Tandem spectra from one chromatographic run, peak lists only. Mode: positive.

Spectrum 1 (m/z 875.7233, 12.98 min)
[788.5837, 32]
[788.6035, 90]
[788.6154, 79]
[788.6273, 100]
[788.6353, 58]
[875.7223, 58]

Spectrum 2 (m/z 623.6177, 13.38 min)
[615.4371, 12]
[623.6099, 100]
[623.6205, 69]

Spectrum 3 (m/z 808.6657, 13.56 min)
[628.6195, 18]
[646.5894, 9]
[790.6250, 9]
[790.6369, 22]
[790.6488, 36]
[790.6647, 18]
[800.6681, 14]
[806.1506, 9]
[808.6598, 100]
[808.6678, 69]

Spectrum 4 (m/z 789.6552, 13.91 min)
[113.1266, 5]
[184.0769, 9]
[731.6076, 9]
[789.6498, 71]
[789.6578, 48]
[789.6658, 100]

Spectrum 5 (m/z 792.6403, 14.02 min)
[168.8535, 6]
[653.8365, 6]
[687.4781, 6]
[704.6397, 6]
[734.6072, 6]
[773.4557, 6]
[789.9401, 6]
[790.1147, 6]
[792.6426, 100]

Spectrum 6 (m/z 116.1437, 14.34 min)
[72.0810, 1]
[74.0994, 13]
[116.1443, 100]

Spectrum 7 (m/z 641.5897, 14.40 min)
[339.2803, 11]
[342.3033, 16]
[606.5386, 16]
[606.5456, 24]
[606.5560, 29]
[606.5734, 16]
[624.5665, 8]
[641.5837, 100]
[641.5945, 58]

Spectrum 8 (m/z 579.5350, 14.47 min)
[301.1277, 26]
[301.1375, 100]
[301.1424, 58]
[301.1498, 31]
[579.5273, 84]
[579.5341, 79]
[579.5409, 53]

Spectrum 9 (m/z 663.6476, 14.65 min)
[645.6155, 100]
[645.6263, 84]
[645.6371, 87]
[645.6478, 61]
[663.6466, 88]
[663.6575, 52]

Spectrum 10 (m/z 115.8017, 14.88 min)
[72.0833, 5]
[74.0992, 100]

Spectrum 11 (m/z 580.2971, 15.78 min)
[301.1277, 32]
[301.1400, 95]
[301.1474, 55]
[302.1387, 100]
[302.1436, 77]
[302.1584, 23]
[580.2963, 95]

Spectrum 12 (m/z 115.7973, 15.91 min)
[72.0798, 4]
[72.0846, 4]
[74.0981, 100]

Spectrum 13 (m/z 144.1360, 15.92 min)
[59.0600, 17]
[60.0500, 22]
[60.0544, 11]
[74.1017, 11]
[85.1038, 11]
[102.0906, 17]
[102.0963, 39]
[102.1220, 11]
[144.1378, 100]

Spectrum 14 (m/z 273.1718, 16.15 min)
[59.0591, 8]
[59.0678, 25]
[214.9965, 16]
[215.0048, 33]
[273.1720, 100]

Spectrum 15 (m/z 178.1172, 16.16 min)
[59.0459, 5]
[117.9586, 11]
[120.9808, 11]
[136.9957, 11]
[162.0077, 11]
[178.1198, 100]

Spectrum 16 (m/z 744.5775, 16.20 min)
[727.5500, 8]
[744.5731, 100]
[744.5847, 87]

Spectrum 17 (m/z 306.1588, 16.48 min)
[59.0664, 3]
[64.9800, 3]
[179.1169, 3]
[194.0852, 3]
[194.1187, 3]
[197.1224, 3]
[204.9995, 3]
[220.9477, 7]
[306.1558, 50]
[306.1607, 100]

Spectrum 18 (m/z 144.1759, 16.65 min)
[59.0635, 11]
[60.0448, 22]
[60.0525, 22]
[74.0971, 17]
[102.0895, 28]
[102.0952, 17]
[102.1252, 17]
[144.1738, 100]
[144.1772, 95]

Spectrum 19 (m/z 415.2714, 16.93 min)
[59.0581, 5]
[332.8988, 10]
[355.2221, 10]
[415.2654, 53]
[415.2712, 74]
[415.2770, 100]

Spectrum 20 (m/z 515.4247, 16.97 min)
[329.2171, 30]
[457.2829, 26]
[457.2920, 37]
[457.2980, 63]
[457.3071, 100]
[457.3161, 48]
[515.4183, 63]
[515.4280, 59]

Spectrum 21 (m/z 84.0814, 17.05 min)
[84.0306, 4]
[84.0526, 9]
[84.0811, 100]
[84.0850, 68]
[84.0876, 46]

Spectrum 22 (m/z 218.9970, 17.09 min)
[59.0655, 17]
[98.9756, 26]
[113.0619, 13]
[158.9990, 22]
[159.0329, 17]
[160.9469, 13]
[177.9750, 22]
[218.9950, 61]
[218.9991, 100]

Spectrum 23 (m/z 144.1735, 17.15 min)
[57.0757, 4]
[59.0675, 8]
[60.0456, 25]
[60.0522, 13]
[102.0877, 13]
[102.0934, 17]
[144.1735, 100]
[144.1768, 50]

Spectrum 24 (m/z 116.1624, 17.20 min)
[72.0822, 5]
[74.0981, 100]

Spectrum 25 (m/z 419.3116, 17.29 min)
[149.0252, 16]
[275.1612, 16]
[293.1721, 16]
[303.1993, 11]
[378.1986, 16]
[401.1615, 16]
[419.3065, 100]
[419.3123, 95]

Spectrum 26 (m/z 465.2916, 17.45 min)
[186.9926, 9]
[301.1361, 17]
[405.2268, 17]
[407.2373, 13]
[432.0918, 9]
[448.1059, 26]
[448.1208, 13]
[465.2856, 39]
[465.2917, 61]
[465.2978, 100]

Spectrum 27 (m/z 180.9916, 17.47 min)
[122.9671, 23]
[122.9734, 38]
[122.9781, 31]
[122.9812, 38]
[139.9683, 15]
[139.9951, 53]
[140.0051, 31]
[163.9665, 31]
[163.9954, 46]
[180.9898, 38]
[180.9955, 100]

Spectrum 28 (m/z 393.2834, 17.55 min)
[59.0610, 33]
[149.0197, 51]
[151.0255, 33]
[169.0367, 33]
[228.9834, 33]
[393.2849, 100]

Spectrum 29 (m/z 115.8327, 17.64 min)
[72.0832, 5]
[74.0992, 100]

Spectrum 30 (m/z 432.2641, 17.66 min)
[154.1149, 39]
[154.1184, 29]
[154.1219, 61]
[301.1459, 20]
[415.2423, 20]
[415.2509, 51]
[415.2625, 29]
[432.2589, 100]
[432.2677, 71]

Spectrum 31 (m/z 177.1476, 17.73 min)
[59.0523, 42]
[59.0599, 15]
[101.0938, 15]
[101.0980, 15]
[149.0215, 12]
[159.1343, 8]
[159.9677, 8]
[177.1445, 50]
[177.1482, 100]

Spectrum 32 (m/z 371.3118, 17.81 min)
[59.0602, 85]
[59.0667, 85]
[129.0559, 85]
[259.1907, 70]
[355.0703, 85]
[371.3112, 100]
[371.3167, 100]

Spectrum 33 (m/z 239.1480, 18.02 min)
[84.0812, 7]
[89.0578, 15]
[89.0631, 11]
[133.0834, 11]
[133.0883, 15]
[170.0818, 7]
[177.1126, 7]
[183.1158, 7]
[197.0968, 7]
[197.1027, 11]
[197.1146, 7]
[221.1138, 4]
[221.1432, 4]
[221.1663, 4]
[222.0750, 4]
[239.1511, 100]

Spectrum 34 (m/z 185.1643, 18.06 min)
[59.0591, 11]
[83.0288, 11]
[84.0801, 22]
[84.0866, 22]
[109.0628, 11]
[126.0910, 22]
[157.0986, 22]
[185.1618, 66]
[185.1656, 100]

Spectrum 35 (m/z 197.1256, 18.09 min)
[85.0819, 9]
[113.0290, 18]
[113.0380, 18]
[155.0757, 28]
[155.0845, 37]
[197.1247, 100]
[197.1286, 73]

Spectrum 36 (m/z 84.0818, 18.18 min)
[84.0437, 5]
[84.0502, 5]
[84.0774, 89]
[84.0800, 79]
[84.0826, 100]
[84.0864, 63]
[84.0903, 26]

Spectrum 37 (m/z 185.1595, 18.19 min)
[58.0686, 12]
[59.0742, 12]
[126.0891, 24]
[185.1615, 100]

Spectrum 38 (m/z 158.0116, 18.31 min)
[54.9925, 4]
[97.9914, 13]
[98.9729, 57]
[98.9785, 100]
[158.0082, 78]
[158.0118, 78]

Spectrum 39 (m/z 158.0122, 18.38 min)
[98.0964, 7]
[98.9757, 100]
[98.9800, 43]
[140.0390, 6]
[158.0083, 59]
[158.0136, 91]

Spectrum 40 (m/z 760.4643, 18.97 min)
[636.7775, 16]
[636.8595, 16]
[760.4573, 70]
[760.4650, 100]

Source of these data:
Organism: Homo sapiens
Preparation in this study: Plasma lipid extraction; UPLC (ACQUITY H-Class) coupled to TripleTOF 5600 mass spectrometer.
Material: plasma
Title: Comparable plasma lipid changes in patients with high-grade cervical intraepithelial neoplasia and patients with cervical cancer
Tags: Cervical cancer, Lipid metabolism
